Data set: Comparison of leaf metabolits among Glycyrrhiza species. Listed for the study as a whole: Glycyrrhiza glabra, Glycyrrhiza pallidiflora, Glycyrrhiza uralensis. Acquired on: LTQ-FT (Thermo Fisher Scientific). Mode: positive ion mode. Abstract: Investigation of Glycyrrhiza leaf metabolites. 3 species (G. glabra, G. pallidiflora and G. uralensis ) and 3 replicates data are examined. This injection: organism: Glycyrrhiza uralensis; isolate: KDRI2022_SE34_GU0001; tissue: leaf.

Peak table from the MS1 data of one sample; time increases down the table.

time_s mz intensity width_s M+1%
2160 235.180 1.5e5 29 -
2160 1058.409 9.8e4 7 64
2166 896.356 1.1e5 7 47
2167 828.294 2.8e5 7 43
2167 811.267 2.5e5 7 40
2167 833.249 1.6e5 7 38
2171 985.466 1.3e5 7 52
2171 631.203 1.1e5 9 28
2173 235.181 1.5e5 39 -
2175 1058.409 2.1e5 7 54
2175 879.330 1.1e5 7 39
2175 1063.365 1.1e5 7 49
2176 527.247 6.5e5 9 23
2176 522.291 4.6e5 7 23
2176 487.254 3.5e5 7 24
2176 505.265 2.0e5 7 -
2178 642.261 1.6e5 9 40
2178 647.216 1.4e5 7 19
2180 854.440 3.2e5 9 48
2180 859.395 1.8e5 9 58
2180 801.392 1.2e5 7 43
2182 430.171 1.0e6 9 22
2182 435.126 9.1e5 9 15
2182 376.038 2.5e5 28 20
2182 430.158 1.9e5 9 21
2182 435.114 1.5e5 10 15
2182 497.114 1.1e5 9 16
2183 842.309 6.9e5 7 36
2183 847.265 5.0e5 9 40
2183 842.262 1.5e5 9 44
2183 842.291 1.5e5 7 38
2183 825.283 1.2e5 7 30
2183 847.247 1.1e5 7 40
2183 847.217 1.1e5 7 43
2184 1144.409 1.2e5 8 49
2186 235.181 1.2e5 10 -
2189 579.135 1.7e5 8 25
2190 398.197 2.4e5 7 -
2190 376.039 1.9e5 6 -
2194 605.187 1.2e5 7 24
2198 531.114 1.9e6 8 39
2198 553.096 2.8e5 7 27
2198 531.095 2.5e5 7 36
2198 1061.221 1.5e5 7 53
2198 1139.387 9.8e4 8 62
2206 875.391 3.6e5 7 48
2206 870.435 3.2e5 8 46
2206 835.398 1.3e5 7 42
2206 870.384 1.1e5 7 42
2206 875.339 1.0e5 7 45
2207 702.307 3.5e5 8 34
2207 547.145 2.3e5 8 29
2208 258.567 2.5e5 9 16
2208 235.181 1.3e5 5 -
2210 517.134 4.9e6 11 36
2210 1033.263 1.4e6 8 50
2210 517.117 1.1e6 11 29
2210 517.127 6.1e5 9 32
2210 1033.192 2.6e5 8 50
2210 258.563 2.0e5 11 46
2211 1055.245 2.7e5 9 54
2211 269.081 1.3e5 9 13
2212 539.117 3.4e5 11 36
2212 235.180 1.4e5 14 17
2214 412.212 3.3e5 8 30
2214 928.341 1.7e5 7 63
2214 1125.410 1.3e5 13 63
2215 376.038 2.4e5 25 -
2219 702.307 4.5e5 9 37
2219 702.274 1.0e5 9 27
2222 235.181 1.5e5 45 -
2233 891.385 3.4e5 9 44
2233 886.429 3.1e5 9 45
2233 833.382 1.2e5 9 38
2235 376.038 2.1e5 14 -
2237 702.306 4.0e5 9 34
2246 718.301 1.2e5 8 28
2247 468.275 1.1e6 11 25
2247 1245.591 2.1e5 8 72
2247 468.260 1.5e5 10 31
2247 468.282 1.5e5 11 21
2250 1231.612 1.4e5 10 67
2251 700.291 6.7e5 8 48
2251 394.207 4.0e5 11 13
2251 399.163 3.5e5 10 14
2251 770.382 2.0e5 7 29
2251 775.337 1.5e5 8 35
2251 563.213 1.2e5 7 18
2251 235.181 1.1e5 6 -
2251 700.258 1.1e5 7 55
2254 484.270 5.0e5 11 31
2254 376.038 2.3e5 38 23
2260 482.290 1.4e6 8 28
2260 482.275 2.4e5 8 26
2260 482.284 2.2e5 8 26
2261 452.280 1.2e6 9 25
2261 452.266 1.8e5 9 34
2262 692.386 7.4e5 8 44
2262 697.342 6.7e5 8 44
2262 639.338 6.0e5 8 27
2262 692.354 1.8e5 8 35
2262 697.309 1.4e5 8 50
2262 692.373 1.1e5 8 44
2262 639.311 1.1e5 8 27
2264 659.310 1.2e5 10 61
2266 702.307 2.7e5 10 31
2266 729.368 2.5e5 8 40
2266 724.413 1.8e5 8 42
2268 450.264 1.1e5 9 38
2270 519.150 1.1e5 10 22
2270 536.177 1.1e5 7 25
2271 498.285 3.9e5 8 31
2272 610.285 1.3e5 94 -
2272 235.181 1.2e5 6 12
2274 810.918 1.4e5 238 23
2275 482.291 6.0e5 8 32
2275 287.055 1.6e5 8 11
2275 235.181 1.3e5 41 12
2275 482.275 1.0e5 7 25
2278 235.181 1.1e5 8 14
2279 464.280 2.0e5 8 30
2279 467.297 1.0e5 4 -
2282 466.290 1.4e5 7 -
2284 466.296 1.1e6 7 29
2284 466.281 1.8e5 7 25
2285 498.285 2.1e5 10 28
2288 688.291 9.9e4 7 25
2289 376.038 2.2e5 9 21
2289 839.408 1.7e5 9 47
2291 351.144 2.3e5 10 24
2292 702.307 3.4e6 9 33
2292 702.274 8.3e5 9 30
2292 702.293 5.4e5 9 38
2292 351.153 1.5e5 9 23
2292 351.151 1.0e5 10 29
2293 468.275 1.8e5 7 22
2293 718.301 1.1e5 13 29
2293 700.291 1.0e5 10 59
2295 533.129 2.3e5 9 15
2295 1392.652 2.1e5 7 82
2296 713.336 1.2e6 11 28
2296 708.381 1.1e6 11 45
2296 655.333 5.9e5 9 43
2296 673.344 2.8e5 8 39
2296 713.303 2.6e5 9 31
2296 713.323 2.3e5 11 21
2296 708.347 2.1e5 9 46
2296 708.368 1.6e5 11 51
2296 637.323 1.2e5 8 40
2298 493.280 1.1e5 10 22
2299 740.408 1.5e5 9 38
2299 883.434 1.2e5 8 48
2301 745.363 1.7e5 11 37
2305 715.352 1.1e5 9 30
2308 317.066 2.1e6 12 20
2308 317.059 5.7e5 12 20
2308 317.063 2.9e5 12 24
2308 482.290 1.6e5 9 31
2310 533.166 2.5e5 9 20
2310 652.098 1.5e5 9 74
2311 702.306 1.0e6 8 35
2311 702.274 2.2e5 8 27
2311 376.038 1.8e5 9 -
2311 702.294 1.6e5 8 31
2312 466.296 1.3e5 7 33
2318 376.038 2.2e5 21 19
2318 810.416 1.7e5 71 -
2324 317.066 9.7e4 6 -
2327 724.376 7.6e5 11 41
2327 729.332 6.1e5 11 39
2327 671.328 3.0e5 11 24
2327 724.341 1.7e5 11 38
2327 729.296 1.4e5 11 36
2327 235.181 1.4e5 44 14
2329 823.413 2.1e5 11 43
2329 726.392 1.2e5 11 31
2331 724.364 1.2e5 11 47
2331 808.470 1.1e5 16 49
2340 502.226 2.0e5 9 28
2348 464.280 1.2e5 18 39
2351 552.208 1.7e5 6 24
2351 585.289 1.0e5 9 22
2360 520.342 4.5e5 9 43
2360 235.181 1.3e5 41 -
2369 662.375 1.2e5 10 32
2371 609.281 3.4e5 340 -
2371 376.038 2.1e5 41 -
2371 667.331 1.7e5 12 34
2371 235.181 1.2e5 6 -
2374 381.206 5.3e5 6 31
2377 814.454 2.2e5 8 54
2377 381.196 1.4e5 8 25
2377 761.406 1.1e5 8 39
2377 416.244 1.1e5 8 22
2377 819.410 1.0e5 8 59
2378 534.358 4.8e5 8 41
2381 464.280 1.6e5 14 29
2384 373.128 1.0e5 12 25
2386 383.149 1.4e5 8 27
2388 1123.679 1.9e5 176 -
2388 235.181 1.3e5 8 -
2392 957.508 3.7e5 9 50
2392 235.180 1.3e5 19 -
2397 675.267 1.9e5 11 32
2400 315.159 1.7e5 11 23
2402 957.469 1.3e5 19 -
2402 952.513 1.3e5 21 43
2403 317.066 1.0e5 6 10
2406 943.528 1.9e5 9 54
2413 235.181 1.1e5 25 -
2413 681.347 1.0e5 22 27
2416 553.299 1.4e5 12 28
2416 513.306 1.2e5 10 22
2421 376.039 2.1e5 9 22
2421 968.508 1.6e5 11 52
2421 973.463 1.2e5 13 53
2422 401.123 1.5e5 9 8
2422 235.181 1.3e5 22 14
2428 825.428 1.1e5 10 43
2434 371.113 2.1e5 9 22
2434 520.342 1.2e5 8 47
2438 331.081 8.1e5 7 2
2439 331.074 2.6e5 11 14
2439 331.078 1.5e5 9 17
2441 332.085 1.9e5 11 7
2441 693.347 1.6e5 13 36
2441 564.338 1.5e5 9 30
2441 688.391 1.3e5 12 27
2442 331.081 7.9e5 7 2
2442 376.038 1.8e5 16 -
2442 569.294 1.1e5 11 31
2446 913.517 1.0e5 8 52
2446 713.260 9.9e4 8 34
2447 315.159 5.0e5 7 22
2447 653.312 1.8e5 7 47
2447 697.341 1.7e5 15 47
2447 692.386 1.2e5 18 42
2447 534.358 1.2e5 8 35
2447 315.152 1.1e5 9 20
2449 401.123 2.4e5 9 21
2457 397.201 1.3e5 7 5
2458 329.139 1.4e5 10 21
2460 376.038 1.6e5 6 -
2460 925.478 1.0e5 17 43
2465 376.038 1.8e5 27 19
2465 399.217 1.4e5 5 -
2465 235.181 1.0e5 26 -
2466 709.341 1.6e5 12 30
2466 704.386 1.2e5 12 40
2468 235.181 1.0e5 9 -
2471 1083.539 8.2e5 12 61
2471 1083.461 1.6e5 12 56
2471 1083.510 1.4e5 12 51
2476 373.128 6.2e5 10 20
2476 399.217 3.8e5 11 27
2476 416.243 1.5e5 13 26
2476 373.119 1.2e5 10 22
2478 936.518 1.5e5 23 56
2478 941.473 1.2e5 23 53
2486 1069.560 6.0e5 11 57
2487 1091.542 1.2e5 9 59
2488 357.125 1.0e6 10 19
2490 357.133 4.7e6 10 19
2490 357.130 7.4e5 10 21
2494 1083.539 1.2e5 9 56
2495 385.128 4.0e5 11 18
2495 957.469 1.3e5 18 48
2495 952.513 1.2e5 18 46
2500 371.113 1.5e5 11 21
2502 399.216 3.2e5 8 36
2506 416.243 2.8e5 10 21
2506 814.454 1.8e5 8 59
2506 376.038 1.7e5 7 -
2506 399.206 1.1e5 11 23
2507 315.159 2.5e5 10 -
2507 384.224 2.2e5 5 18
2507 383.212 2.0e5 10 6
2507 378.035 1.5e5 122 19
2507 383.227 1.4e5 8 23
2507 1124.683 1.3e5 62 -
2509 383.222 1.1e6 10 27
2509 779.420 3.1e5 11 37
2509 774.464 1.9e5 11 -
2518 379.191 3.3e5 11 -
2520 790.460 3.7e5 12 38
2520 795.416 3.6e5 12 33
2520 790.418 1.0e5 12 43
2520 795.373 1.0e5 12 43
2524 1039.549 2.3e5 14 60
2527 694.402 7.5e5 14 35
2527 677.375 5.7e5 10 26
2527 699.357 5.6e5 12 31
2527 659.364 2.0e5 10 28
2527 694.370 1.7e5 12 41
2527 699.324 1.2e5 12 22
2527 694.389 1.2e5 12 40
2527 677.344 9.9e4 10 42
2535 381.206 9.8e4 9 25
2537 399.217 2.6e5 27 6
2542 806.455 3.3e5 12 38
2542 811.410 3.3e5 12 36
2542 806.440 1.1e5 12 39
2548 937.481 3.2e5 11 54
2548 379.191 2.9e5 11 17
2557 357.133 2.8e6 9 2
2557 357.125 6.8e5 9 21
2557 358.137 6.2e5 9 11
2557 357.130 4.8e5 8 23
2557 376.038 1.2e5 14 -
2559 416.243 1.2e5 8 -
2564 383.222 6.9e6 8 17
2564 383.212 8.7e5 12 12
2564 259.097 2.6e5 8 15
2564 782.464 1.9e5 10 50
2564 315.159 1.5e5 9 20
2564 765.437 1.1e5 10 45
2566 327.159 2.4e5 8 21
2566 384.215 2.0e5 12 16
2567 259.097 2.8e5 12 14
2568 371.112 6.4e5 4 11
2570 384.225 6.4e5 5 -
2571 371.103 3.9e5 9 23
2571 372.116 3.6e5 9 -
2571 371.117 1.3e5 9 21
2572 371.109 2.1e5 9 33
2575 381.206 1.6e5 8 30
2577 609.281 2.3e5 26 -
2580 376.038 1.5e5 51 19
2581 301.071 1.8e5 5 24
2583 357.133 1.2e6 10 2
2583 341.138 8.6e5 9 29
2583 341.130 2.5e5 9 23
2583 341.135 1.6e5 9 24
2584 357.125 3.6e5 10 19
2584 358.137 3.0e5 10 12
2584 357.130 2.1e5 10 25
2584 301.071 1.8e5 10 24
2584 383.222 1.1e5 7 -
2587 342.143 1.3e5 5 -
2588 355.117 7.1e5 7 -
2593 383.222 2.4e5 16 26
2593 381.206 1.5e5 8 28
2595 355.118 1.8e6 11 2
2595 355.109 4.4e5 12 20
2595 356.121 3.6e5 12 -
2595 299.055 2.9e5 11 16
2597 371.113 1.2e6 13 23
2597 371.103 2.6e5 13 23
2600 371.109 1.5e5 13 30
2600 315.050 1.1e5 5 23
2603 763.425 1.6e5 8 46
2608 378.035 1.1e5 38 -
2609 386.132 1.9e5 6 -
2614 774.465 3.3e5 15 38
2616 779.420 3.4e5 17 33
2616 1123.679 1.3e5 24 72
2616 810.416 9.9e4 23 87
2617 341.139 2.9e5 7 27
2622 385.128 6.9e6 13 11
2622 791.233 1.1e5 14 31
2626 376.038 1.0e5 5 -
2629 329.066 4.6e5 16 19
2636 383.222 2.7e6 5 28
2636 329.067 1.6e5 5 -
2637 327.159 8.5e5 11 22
2637 383.212 5.2e5 11 25
2637 327.152 1.8e5 11 29
2637 327.156 1.1e5 11 24
2645 376.038 1.2e5 19 26
2646 609.281 2.4e5 17 40
2646 1123.679 1.2e5 11 69
2653 782.464 1.2e5 19 53
2656 327.159 1.6e5 4 -
2657 383.221 7.8e6 16 -
2661 384.225 1.2e6 16 14
2661 383.212 8.3e5 18 25
2661 327.159 2.6e5 13 -
2661 259.097 1.9e5 13 16
2661 315.159 1.8e5 13 18
2665 367.227 1.0e5 13 -
2666 451.284 5.9e5 5 6
2666 327.160 1.8e5 5 -
2670 451.285 1.3e6 7 22
2670 442.259 6.9e5 10 30
2670 871.441 3.0e5 8 60
2670 866.486 2.4e5 8 63
2670 447.215 2.1e5 8 32
2670 451.271 1.9e5 8 28
2670 376.038 1.4e5 9 -
2670 442.246 1.2e5 10 29
2670 378.035 1.1e5 123 20
2672 779.417 1.5e5 10 41
2678 376.038 1.1e5 15 23
2685 339.123 1.4e5 10 -
2688 791.420 1.0e5 11 33
2692 775.425 1.2e5 25 -
2692 779.417 1.1e5 16 41
2698 532.348 4.4e5 12 39
2698 537.304 3.0e5 12 38
2698 1051.620 1.1e5 10 72
